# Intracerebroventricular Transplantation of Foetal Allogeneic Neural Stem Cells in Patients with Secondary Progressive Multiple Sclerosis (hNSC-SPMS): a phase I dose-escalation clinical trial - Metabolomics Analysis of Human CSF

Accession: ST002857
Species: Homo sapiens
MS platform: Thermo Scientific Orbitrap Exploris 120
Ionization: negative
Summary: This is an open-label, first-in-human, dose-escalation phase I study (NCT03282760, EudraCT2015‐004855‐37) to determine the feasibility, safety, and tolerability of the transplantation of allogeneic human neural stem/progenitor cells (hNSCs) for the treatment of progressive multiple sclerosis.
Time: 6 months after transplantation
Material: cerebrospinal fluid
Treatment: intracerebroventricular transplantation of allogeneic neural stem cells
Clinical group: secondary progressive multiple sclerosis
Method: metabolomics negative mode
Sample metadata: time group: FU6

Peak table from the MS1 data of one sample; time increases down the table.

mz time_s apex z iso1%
163.0401 224 1.3e5 - -
180.0336 224 9.2e4 - -
954.2339 224 8.0e4 - -
443.1414 224 7.9e4 - -
507.1216 225 8.7e5 1 33
373.0452 225 6.8e5 - -
248.0799 225 3.7e5 2 36
281.2486 225 2.3e5 - -
579.3577 225 1.7e5 - -
819.1367 225 1.6e5 1 78
779.1157 225 1.6e5 - -
225.0077 225 1.3e5 - -
411.1697 225 1.2e5 - -
161.1004 225 1.2e5 - -
160.9434 225 9.9e4 - -
300.0435 225 9.7e4 - -
653.0890 225 8.6e4 - -
393.2958 225 8.4e4 - -
173.0456 225 8.4e4 - -
639.1285 225 7.3e4 - -
341.1740 225 4.9e5 - -
285.0831 225 3.3e5 - -
425.1853 225 3.3e5 - -
329.2882 225 3.2e5 - -
453.2709 225 1.7e5 - -
140.9861 225 1.6e5 - -
241.2173 225 1.4e5 - -
366.2174 225 1.4e5 - -
171.0664 225 1.3e5 - -
535.0986 225 1.3e5 - -
222.1212 225 9.8e4 - -
375.0423 225 8.8e4 - -
112.9881 225 7.9e4 - -
321.0628 225 7.1e4 - -
431.0327 225 7.0e4 - -
128.0353 225 1.2e6 - -
593.1224 225 6.3e5 - -
645.1304 225 5.7e5 1 57
417.3405 225 5.3e5 1 19
403.3064 225 4.6e5 1 25
895.1550 225 4.2e5 - -
581.1406 225 2.3e5 1 43
803.1614 225 2.0e5 1 61
611.3838 225 1.8e5 - -
443.2422 225 1.6e5 - -
121.0296 225 1.5e5 - -
237.0985 225 1.3e5 - -
536.3811 225 1.2e5 - -
607.2025 225 1.2e5 - -
306.1965 225 1.1e5 - -
817.1577 225 1.0e5 - -
269.2486 225 1.0e5 - -
461.3491 225 1.0e5 - -
677.5494 225 9.4e4 - -
658.1573 225 9.3e4 - -
807.5933 225 9.1e4 - -
721.0925 225 9.1e4 - -
179.0560 225 8.4e4 - -
684.1731 225 8.4e4 - -
163.0614 225 8.3e4 - -
216.0626 225 8.0e4 - -
449.0611 225 7.8e4 - -
300.0258 225 7.0e4 - -
581.1042 225 6.9e4 - -
685.1702 225 6.1e4 - -
473.3851 225 4.8e5 1 37
902.5215 225 3.1e5 - -
701.5942 225 2.9e5 1 55
253.2173 225 2.7e5 - -
117.0192 225 2.5e5 - -
94.9807 225 2.3e5 - -
240.0810 225 1.6e5 - -
131.0350 225 1.5e5 - -
159.0663 225 1.4e5 - -
516.3911 225 1.3e5 - -
407.2656 225 1.3e5 - -
215.0924 225 1.2e5 - -
116.0354 225 1.2e5 - -
802.5976 225 1.0e5 - -
102.0197 225 1.0e5 - -
313.1145 225 9.7e4 - -
341.1089 225 9.7e4 - -
372.2940 225 9.3e4 - -
225.0321 225 9.2e4 - -
609.1997 225 8.7e4 - -
521.3873 225 8.5e4 - -
451.2913 225 8.2e4 - -
143.0350 225 7.6e4 - -
353.1998 225 6.0e4 - -
103.0401 226 1.1e6 - -
445.0847 226 6.3e5 1 37
876.5062 226 4.2e5 1 56
449.2946 226 3.1e5 - -
685.1152 226 2.9e5 1 49
103.0037 226 2.5e5 - -
129.0557 226 2.5e5 - -
179.0350 226 2.4e5 - -
926.5222 226 2.0e5 1 77
75.0088 226 1.6e5 - -
816.5761 226 1.4e5 - -
117.0556 226 1.4e5 - -
547.4221 226 1.4e5 - -
744.5547 226 1.3e5 - -
403.2886 226 1.3e5 - -
241.0744 226 1.2e5 - -
904.5346 226 1.2e5 - -
311.0993 226 9.5e4 - -
900.5942 226 9.4e4 - -
189.0768 226 8.8e4 - -
858.6225 226 8.4e4 - -
185.0431 226 8.2e4 - -
804.5761 226 1.0e6 1 48
830.5917 226 9.0e5 1 50
854.5916 226 5.6e5 1 45
669.1749 226 4.8e5 1 56
794.5471 226 3.6e5 1 40
792.5762 226 3.6e5 1 49
669.1208 226 3.0e5 - -
820.5637 226 2.7e5 1 66
315.0580 226 2.7e5 - -
595.1196 226 2.6e5 1 40
172.9579 226 2.1e5 - -
670.1209 226 2.1e5 1 60
519.1035 226 1.5e5 - -
116.9724 226 1.4e5 - -
869.6749 226 1.4e5 1 66
897.1533 226 1.3e5 - -
161.9137 226 1.3e5 - -
617.2311 226 1.3e5 - -
843.6593 226 1.1e5 - -
672.1730 226 1.1e5 - -
137.8919 226 7.5e4 - -
245.1031 226 6.9e4 - -
351.2028 226 9.4e5 1 14
655.1592 226 6.4e5 1 57
594.1226 226 3.3e5 - -
683.1723 226 1.6e5 - -
729.1779 226 1.4e5 - -
90.0278 226 1.0e5 - -
743.1937 226 9.1e4 - -
729.1417 226 8.1e4 - -
855.6592 226 7.9e4 - -
521.1373 226 1.2e6 1 36
65.0145 226 5.2e5 - -
173.0819 226 2.3e5 - -
509.1182 226 1.7e5 - -
167.8367 226 1.7e5 - -
169.8336 226 1.6e5 - -
871.6914 226 1.6e5 1 47
778.5600 226 1.2e5 - -
715.1257 226 9.9e4 - -
223.7982 226 9.9e4 - -
221.8005 226 7.2e4 - -
187.0976 227 2.5e5 - -
145.0507 227 2.3e5 - -
535.1352 227 7.9e4 - -
225.7960 227 6.4e4 - -
208.9346 227 8.5e4 - -
201.0255 227 8.3e5 1 13
234.9758 227 5.1e5 - -
217.0030 227 5.0e5 - -
235.9737 227 2.8e5 - -
160.9355 227 2.7e5 - -
100.9336 227 2.4e5 - -
202.9874 227 1.3e5 - -
171.0275 227 9.7e4 - -
144.9235 227 9.6e4 - -
391.2970 227 7.6e4 - -
156.9909 228 2.8e5 - -
187.0099 228 2.6e5 - -
236.9712 228 2.2e5 - -
134.0473 228 1.8e5 - -
223.0205 228 1.8e5 - -
143.0714 228 1.3e5 - -
146.9660 228 1.1e5 - -
653.1436 228 9.8e4 - -
209.0044 228 9.0e4 - -
159.1027 228 6.4e4 - -
305.0232 228 6.0e4 - -
315.1813 228 5.8e4 - -
196.9015 228 8.4e5 - -
171.1027 228 3.7e5 - -
149.0608 228 2.2e5 - -
157.0871 228 2.0e5 - -
185.1183 228 1.5e5 - -
187.1340 228 8.6e4 - -
142.9752 228 7.6e4 - -
343.2124 228 6.0e4 - -
118.9244 228 1.0e6 - -
242.1761 228 1.2e5 - -
119.9244 228 1.1e5 - -
174.9537 228 8.4e4 - -
199.1340 228 7.5e4 - -
278.8702 228 6.3e5 1 21
103.0037 228 5.5e5 - -
122.9695 228 3.8e5 - -
180.9405 228 3.1e5 - -
201.8928 228 2.8e5 - -
176.9492 228 2.5e5 - -
418.8101 228 2.3e5 - -
